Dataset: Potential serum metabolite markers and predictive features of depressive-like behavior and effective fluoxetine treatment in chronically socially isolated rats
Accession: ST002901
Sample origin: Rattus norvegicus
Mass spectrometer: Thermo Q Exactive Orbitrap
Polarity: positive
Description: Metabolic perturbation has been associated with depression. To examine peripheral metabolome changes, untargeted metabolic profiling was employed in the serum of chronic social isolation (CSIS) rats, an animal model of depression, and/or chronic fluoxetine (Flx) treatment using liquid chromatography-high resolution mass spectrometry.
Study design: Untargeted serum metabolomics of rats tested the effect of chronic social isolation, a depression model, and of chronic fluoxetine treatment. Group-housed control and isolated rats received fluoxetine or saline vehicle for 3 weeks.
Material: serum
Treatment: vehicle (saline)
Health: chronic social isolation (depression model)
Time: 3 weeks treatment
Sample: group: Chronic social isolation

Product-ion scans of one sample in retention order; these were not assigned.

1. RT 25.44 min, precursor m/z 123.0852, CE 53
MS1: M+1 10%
56.9161|72
62.6105|73
69.3307|82
81.0532|100
93.3283|99
94.8072|98
115.7430|96
119.0085|84

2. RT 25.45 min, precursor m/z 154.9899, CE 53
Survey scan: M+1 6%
67.0820|82
85.9801|100
117.8475|85

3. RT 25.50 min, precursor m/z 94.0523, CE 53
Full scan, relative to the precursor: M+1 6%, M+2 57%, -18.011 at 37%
54.0343|89
83.5577|88
91.9511|100

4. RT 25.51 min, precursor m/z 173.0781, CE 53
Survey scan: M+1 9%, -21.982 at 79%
71.5443|54
86.0966|100
95.9824|47
173.0790|83

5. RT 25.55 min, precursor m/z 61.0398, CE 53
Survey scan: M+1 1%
57.9569|1
61.0401|100

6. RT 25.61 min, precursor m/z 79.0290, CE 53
52.0187|100

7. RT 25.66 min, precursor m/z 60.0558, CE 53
60.0448|22
60.0561|100
60.0812|28

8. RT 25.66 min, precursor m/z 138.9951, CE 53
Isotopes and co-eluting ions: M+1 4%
50.9613|74
53.0343|91
57.0298|92
105.1045|100

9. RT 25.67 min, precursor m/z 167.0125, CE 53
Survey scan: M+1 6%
89.0395|45
91.0500|50
116.0314|53
126.0190|100

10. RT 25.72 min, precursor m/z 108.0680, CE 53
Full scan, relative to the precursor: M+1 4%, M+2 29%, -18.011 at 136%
61.4251|79
68.1617|97
73.6637|100
79.6804|73
87.2885|83
95.8016|85

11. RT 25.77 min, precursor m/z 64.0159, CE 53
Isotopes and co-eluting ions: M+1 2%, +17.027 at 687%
50.5057|33
56.6636|37
64.0186|100

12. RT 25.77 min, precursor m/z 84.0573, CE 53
56.0502|100
69.0102|45

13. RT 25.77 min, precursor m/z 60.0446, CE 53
60.0448|23
60.0561|100
60.0812|30

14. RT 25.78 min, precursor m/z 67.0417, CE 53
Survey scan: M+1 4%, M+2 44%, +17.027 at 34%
66.0341|79
67.0295|100

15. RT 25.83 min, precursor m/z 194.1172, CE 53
70.9417|25
95.0493|34
107.0494|100
135.0445|84
194.1184|50

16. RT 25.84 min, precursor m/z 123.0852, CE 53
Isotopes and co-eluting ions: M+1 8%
66.9126|36
80.0496|54
94.9895|36
96.0445|100
108.0473|40

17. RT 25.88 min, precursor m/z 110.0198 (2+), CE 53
61.7659|76
163.7171|79
188.5442|100

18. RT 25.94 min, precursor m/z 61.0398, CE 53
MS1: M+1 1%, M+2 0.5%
57.0438|1
59.1689|1
61.0401|100

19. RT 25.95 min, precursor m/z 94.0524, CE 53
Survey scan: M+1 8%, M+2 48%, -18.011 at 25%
54.0344|100
55.8563|45
69.0870|49
77.7847|48
91.8354|55

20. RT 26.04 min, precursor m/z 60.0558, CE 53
60.0448|23
60.0561|100
60.0812|27

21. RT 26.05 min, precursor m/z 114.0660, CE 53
59.7512|27
114.0668|100

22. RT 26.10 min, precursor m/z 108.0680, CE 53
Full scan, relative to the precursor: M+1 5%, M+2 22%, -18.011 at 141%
51.1743|90
51.2138|91
58.2524|94
87.3958|100
93.5539|90

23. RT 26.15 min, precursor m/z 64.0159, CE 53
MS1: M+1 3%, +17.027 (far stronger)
64.0183|100

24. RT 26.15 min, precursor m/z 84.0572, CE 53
56.0500|100
68.9240|36

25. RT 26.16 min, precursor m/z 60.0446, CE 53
60.0448|25
60.0561|100
60.0812|29

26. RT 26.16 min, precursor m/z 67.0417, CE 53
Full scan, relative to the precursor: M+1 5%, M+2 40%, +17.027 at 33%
59.0997|85
63.3296|100

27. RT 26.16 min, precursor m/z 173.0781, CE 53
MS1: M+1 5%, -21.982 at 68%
58.9798|46
74.9573|47
86.0967|100
173.0791|84

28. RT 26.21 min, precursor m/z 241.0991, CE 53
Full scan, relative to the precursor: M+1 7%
94.0808|15
120.1354|17
127.0127|100
128.0159|89
241.0992|25

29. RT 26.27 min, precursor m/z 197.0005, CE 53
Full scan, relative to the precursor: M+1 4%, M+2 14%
58.8652|70
72.9372|100
80.5435|74
88.4592|84
129.9980|76
131.2756|80
176.3033|90
193.7066|94

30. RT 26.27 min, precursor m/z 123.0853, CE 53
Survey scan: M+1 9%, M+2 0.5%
53.6295|67
59.5972|82
63.8446|60
80.0495|100
80.7220|69
92.4548|71
96.0445|100
97.0009|70
112.2850|74
117.4321|71

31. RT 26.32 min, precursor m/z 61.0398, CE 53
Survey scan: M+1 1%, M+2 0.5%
61.0401|100
61.0846|2

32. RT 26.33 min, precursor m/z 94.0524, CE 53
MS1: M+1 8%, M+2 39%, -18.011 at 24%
53.1433|81
54.0344|100
61.9273|97
64.6118|85

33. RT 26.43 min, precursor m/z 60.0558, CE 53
54.0279|1
60.0561|100

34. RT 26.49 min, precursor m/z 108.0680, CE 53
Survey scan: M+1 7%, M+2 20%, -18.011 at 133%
51.5401|77
52.3821|83
76.0007|90
84.8830|89
93.4648|100

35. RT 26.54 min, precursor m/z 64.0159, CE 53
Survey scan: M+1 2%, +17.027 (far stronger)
61.3073|70
64.0187|100

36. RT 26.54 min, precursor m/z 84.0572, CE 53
56.0500|100
69.0321|30
74.0967|45
82.0144|34
82.1182|34

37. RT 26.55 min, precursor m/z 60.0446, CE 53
60.0448|29
60.0561|100
60.0812|28

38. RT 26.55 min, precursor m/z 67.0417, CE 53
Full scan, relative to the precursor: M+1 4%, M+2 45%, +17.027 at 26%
51.8981|87
61.0658|100

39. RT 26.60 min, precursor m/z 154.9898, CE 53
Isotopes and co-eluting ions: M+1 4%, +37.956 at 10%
50.8342|63
77.6482|73
115.5851|100

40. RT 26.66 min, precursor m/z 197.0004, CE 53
51.6545|89
65.2233|100
67.0074|73
70.3864|84
101.1478|92
108.3521|94
132.5049|98
139.0945|78
152.7216|78
192.9835|86

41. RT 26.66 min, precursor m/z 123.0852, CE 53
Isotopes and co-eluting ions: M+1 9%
54.9908|45
80.0497|100
96.0446|98
102.0150|43

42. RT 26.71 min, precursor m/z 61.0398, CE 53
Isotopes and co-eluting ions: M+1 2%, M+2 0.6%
60.0318|1
61.0401|100

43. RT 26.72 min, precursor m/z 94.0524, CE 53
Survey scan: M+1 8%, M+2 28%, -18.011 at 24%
54.0344|92
72.9537|100
73.9877|94
76.0273|90

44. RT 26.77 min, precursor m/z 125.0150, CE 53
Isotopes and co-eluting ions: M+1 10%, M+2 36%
89.0386|35
125.0156|100

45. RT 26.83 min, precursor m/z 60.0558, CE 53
56.9499|1
60.0561|100

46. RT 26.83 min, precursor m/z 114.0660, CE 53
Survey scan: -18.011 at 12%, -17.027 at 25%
56.9748|20
80.3392|26
114.0665|100

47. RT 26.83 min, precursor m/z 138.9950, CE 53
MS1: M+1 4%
50.3743|90
60.1018|91
60.2587|93
65.4168|94
129.4777|95
132.6300|100

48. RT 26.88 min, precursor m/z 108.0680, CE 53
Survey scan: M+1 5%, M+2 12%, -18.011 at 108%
50.4543|78
54.4040|78
57.8128|79
60.6054|80
66.1590|100
81.2447|84
83.4041|90
89.6734|91
102.1770|89

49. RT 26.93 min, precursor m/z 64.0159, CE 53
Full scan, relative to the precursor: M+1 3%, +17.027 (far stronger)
59.0052|82
64.0186|100

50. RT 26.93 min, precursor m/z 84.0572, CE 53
54.0821|33
56.0499|100

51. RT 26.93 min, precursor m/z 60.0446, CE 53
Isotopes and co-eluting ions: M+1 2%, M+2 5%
60.0449|29
60.0561|100
60.0812|27

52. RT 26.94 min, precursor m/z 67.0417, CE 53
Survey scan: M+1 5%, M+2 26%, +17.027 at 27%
59.4788|81
64.5770|100

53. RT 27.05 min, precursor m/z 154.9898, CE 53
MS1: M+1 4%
53.1121|61
59.8466|61
67.4954|81
80.3240|79
87.5933|70
91.9500|65
97.1736|73
126.1907|78
127.9995|67
150.2901|100

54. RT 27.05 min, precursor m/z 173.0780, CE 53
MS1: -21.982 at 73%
63.3203|44
64.1073|47
86.0966|100
105.1731|58
107.5291|51
156.4557|54
169.2941|46

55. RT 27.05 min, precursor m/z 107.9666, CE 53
95.2021|100
95.3372|84

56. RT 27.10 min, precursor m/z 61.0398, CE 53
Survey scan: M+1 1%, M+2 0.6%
55.7673|1
58.9497|1
61.0401|100

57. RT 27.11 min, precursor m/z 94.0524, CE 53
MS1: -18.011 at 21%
52.5953|50
54.0343|100
64.8844|62
66.2056|55
70.8468|53
84.8477|60
90.2519|60

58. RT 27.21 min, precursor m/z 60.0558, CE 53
60.0448|43
60.0561|100
60.0812|33

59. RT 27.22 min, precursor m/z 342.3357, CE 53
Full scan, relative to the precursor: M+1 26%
57.0702|66
131.0243|54
162.0055|57
342.3350|100

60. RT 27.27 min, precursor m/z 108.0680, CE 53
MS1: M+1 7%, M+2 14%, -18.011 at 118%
56.1327|100
74.8294|92
77.0524|94
83.7266|97

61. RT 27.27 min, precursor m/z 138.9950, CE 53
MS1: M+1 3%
92.1107|100
101.9963|77
129.1510|84
129.9448|82

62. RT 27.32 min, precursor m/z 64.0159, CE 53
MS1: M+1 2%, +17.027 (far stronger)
54.8782|68
64.0185|100

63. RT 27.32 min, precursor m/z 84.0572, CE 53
54.0785|58
56.0500|100
59.0253|56

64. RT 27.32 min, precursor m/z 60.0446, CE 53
60.0448|50
60.0561|100
60.0812|32

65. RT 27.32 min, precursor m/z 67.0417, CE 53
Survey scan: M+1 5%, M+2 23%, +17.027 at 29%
59.5939|98
60.6667|95
64.7104|100

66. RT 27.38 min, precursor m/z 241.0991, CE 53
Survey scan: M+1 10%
51.2778|20
60.7980|24
68.0786|20
71.2985|19
79.7973|18
108.6381|22
127.0128|85
128.0162|100
170.5191|21

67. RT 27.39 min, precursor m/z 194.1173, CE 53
64.9316|26
107.0495|100
108.9513|24
135.0450|49
194.1184|61

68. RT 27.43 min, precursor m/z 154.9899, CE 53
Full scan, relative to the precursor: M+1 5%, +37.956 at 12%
53.4466|75
54.4027|71
56.1664|90
61.4233|80
78.7242|96
81.0320|88
84.9304|100
84.9359|92
95.6267|97

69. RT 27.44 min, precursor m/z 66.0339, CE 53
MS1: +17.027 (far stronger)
50.2509|5
50.8075|5
55.7662|5
56.2360|5
56.8136|5
66.0342|100

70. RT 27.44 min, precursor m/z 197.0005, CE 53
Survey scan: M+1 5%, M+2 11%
70.0269|62
72.9374|100
76.0980|65
118.1248|60

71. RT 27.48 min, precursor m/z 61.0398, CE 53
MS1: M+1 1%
61.0401|100
61.0845|2

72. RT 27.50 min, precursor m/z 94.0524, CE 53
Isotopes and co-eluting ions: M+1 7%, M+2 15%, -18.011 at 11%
54.0344|100
67.8621|60
68.6129|74
70.4470|74
78.6044|65
79.7853|74
91.3104|65

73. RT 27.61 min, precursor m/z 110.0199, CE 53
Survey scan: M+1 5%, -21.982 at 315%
62.9987|87
81.9242|87
89.8710|100

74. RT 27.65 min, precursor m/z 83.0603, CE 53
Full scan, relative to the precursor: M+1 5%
50.4163|40
83.0607|100

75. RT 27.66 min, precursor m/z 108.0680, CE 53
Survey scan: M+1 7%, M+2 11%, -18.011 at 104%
55.2899|88
56.1383|85
56.2954|99
58.7117|87
79.7114|100

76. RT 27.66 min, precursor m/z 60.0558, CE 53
60.0449|82
60.0561|100
60.0812|36

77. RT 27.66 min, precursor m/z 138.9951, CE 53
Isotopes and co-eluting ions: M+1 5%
50.3585|71
60.8177|75
62.4899|71
80.1161|76
91.7403|80
93.0456|100
97.1843|79
105.9509|75
109.8346|74
113.5764|85

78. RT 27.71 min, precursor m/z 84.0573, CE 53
55.7896|45
56.0500|100
56.2418|50

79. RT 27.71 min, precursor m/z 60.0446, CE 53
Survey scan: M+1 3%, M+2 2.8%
60.0448|100
60.0561|98
60.0812|37

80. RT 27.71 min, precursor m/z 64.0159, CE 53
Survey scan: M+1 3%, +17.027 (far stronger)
52.3161|65
55.3098|56
59.9784|57
64.0187|100

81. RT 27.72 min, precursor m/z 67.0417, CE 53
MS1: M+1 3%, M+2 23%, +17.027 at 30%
58.3236|100

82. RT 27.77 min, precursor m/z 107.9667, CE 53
50.2641|38
77.7768|48
91.9515|100

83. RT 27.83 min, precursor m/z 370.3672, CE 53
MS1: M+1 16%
57.0706|54
311.2948|100
328.2672|58
370.3666|69

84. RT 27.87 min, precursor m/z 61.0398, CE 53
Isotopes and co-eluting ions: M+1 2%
61.0401|100
61.0846|1

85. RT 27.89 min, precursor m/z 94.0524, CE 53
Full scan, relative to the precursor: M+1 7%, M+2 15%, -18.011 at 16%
54.0285|62
54.0344|100
59.9475|61
67.7559|70
77.2269|78
83.5151|81

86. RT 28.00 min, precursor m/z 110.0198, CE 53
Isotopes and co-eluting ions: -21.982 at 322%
54.4417|100
56.1938|93
63.6839|95

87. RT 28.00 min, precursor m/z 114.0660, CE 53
65.9718|22
75.0884|22
109.0862|26
114.0666|100

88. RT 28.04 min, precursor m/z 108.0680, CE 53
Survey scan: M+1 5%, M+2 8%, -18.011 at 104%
54.7383|88
55.4299|100
75.9607|100

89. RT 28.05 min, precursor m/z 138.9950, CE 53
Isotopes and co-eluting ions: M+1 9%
62.0031|100
65.8130|77
66.6836|89
81.8738|98
90.4309|96
130.0811|88
136.5091|91

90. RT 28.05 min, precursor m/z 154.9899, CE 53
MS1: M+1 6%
62.6848|76
73.4887|80
79.3816|77
96.4482|81
120.0092|100
124.9626|93

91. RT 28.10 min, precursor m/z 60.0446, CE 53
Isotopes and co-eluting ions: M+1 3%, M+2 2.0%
60.0449|100
60.0561|55
60.0812|24

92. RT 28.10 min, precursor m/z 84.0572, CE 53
56.0500|100
56.9115|37

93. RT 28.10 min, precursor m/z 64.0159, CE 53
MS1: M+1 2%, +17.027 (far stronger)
64.0187|100

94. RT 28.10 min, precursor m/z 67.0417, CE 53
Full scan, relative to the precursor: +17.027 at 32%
50.3208|99
51.3402|87
53.0011|90
54.4088|90
55.5894|86
67.0419|100

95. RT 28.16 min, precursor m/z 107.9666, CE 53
52.1926|64
65.4870|68
66.4162|72
79.7541|79
81.0984|77
91.9512|100
92.2418|70
102.3637|73
105.3522|77

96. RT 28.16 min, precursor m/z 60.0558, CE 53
60.0449|100
60.0561|48
60.0812|23

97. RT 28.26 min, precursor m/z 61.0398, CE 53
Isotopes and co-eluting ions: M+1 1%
61.0401|100
61.0844|1

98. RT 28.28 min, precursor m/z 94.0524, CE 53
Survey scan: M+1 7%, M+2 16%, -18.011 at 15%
52.0187|74
54.0342|100
76.9500|69
91.9528|70

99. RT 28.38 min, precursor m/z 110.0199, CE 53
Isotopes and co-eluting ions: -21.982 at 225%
79.9598|47
91.9492|100
101.9171|51

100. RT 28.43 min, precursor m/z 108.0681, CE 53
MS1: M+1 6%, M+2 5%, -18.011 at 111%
57.0645|85
57.7719|100
62.1655|88

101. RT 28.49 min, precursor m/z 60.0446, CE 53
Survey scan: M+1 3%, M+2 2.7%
60.0449|100
60.0561|30
60.0813|17

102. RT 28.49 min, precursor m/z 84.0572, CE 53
56.0500|100
74.0968|38

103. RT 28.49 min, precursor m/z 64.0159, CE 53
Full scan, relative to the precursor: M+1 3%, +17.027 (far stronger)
51.2063|48
64.0185|100

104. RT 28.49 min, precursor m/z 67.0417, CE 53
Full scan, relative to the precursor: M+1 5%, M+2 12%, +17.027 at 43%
59.3994|80
59.5877|86
59.9044|90
67.0421|100

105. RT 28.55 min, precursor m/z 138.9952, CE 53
56.0226|78
57.8463|81
70.0919|86
87.2542|84
101.2005|100

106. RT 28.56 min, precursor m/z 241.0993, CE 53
127.0125|99
128.0161|100
164.8254|49
241.0980|54

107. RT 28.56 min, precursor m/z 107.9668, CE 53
71.4863|100
76.7760|100

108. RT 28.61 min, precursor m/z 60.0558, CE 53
60.0449|100
60.0561|25
60.0812|15

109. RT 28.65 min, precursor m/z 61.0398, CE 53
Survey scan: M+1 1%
61.0401|100

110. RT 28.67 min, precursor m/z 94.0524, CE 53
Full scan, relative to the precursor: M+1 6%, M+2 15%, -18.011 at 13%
54.0344|100
81.4674|75
83.0362|74

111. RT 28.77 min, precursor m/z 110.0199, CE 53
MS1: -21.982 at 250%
50.0882|71
58.1272|82
75.2803|91
81.7355|89
84.2296|100
102.3600|91

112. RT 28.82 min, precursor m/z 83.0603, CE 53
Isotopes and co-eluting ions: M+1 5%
75.8684|100

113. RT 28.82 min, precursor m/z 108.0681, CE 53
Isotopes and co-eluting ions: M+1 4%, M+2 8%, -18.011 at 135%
58.7668|76
62.0439|78
62.3275|93
71.1116|100
104.9507|93

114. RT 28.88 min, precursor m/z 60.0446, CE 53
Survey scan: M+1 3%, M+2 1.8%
60.0449|100
60.0561|17
60.0812|12

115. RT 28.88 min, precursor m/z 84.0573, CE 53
56.0499|100
62.0299|22
78.0433|30

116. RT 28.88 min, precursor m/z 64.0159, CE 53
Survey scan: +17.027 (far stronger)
61.8102|88
64.0184|100

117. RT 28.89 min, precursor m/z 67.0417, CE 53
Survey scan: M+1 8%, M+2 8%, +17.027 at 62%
52.9283|59
53.8667|58
53.8899|58
62.2786|58
67.0421|100

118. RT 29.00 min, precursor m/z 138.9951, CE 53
63.0970|76
77.9340|73
82.5658|80
91.2792|100
98.3507|79
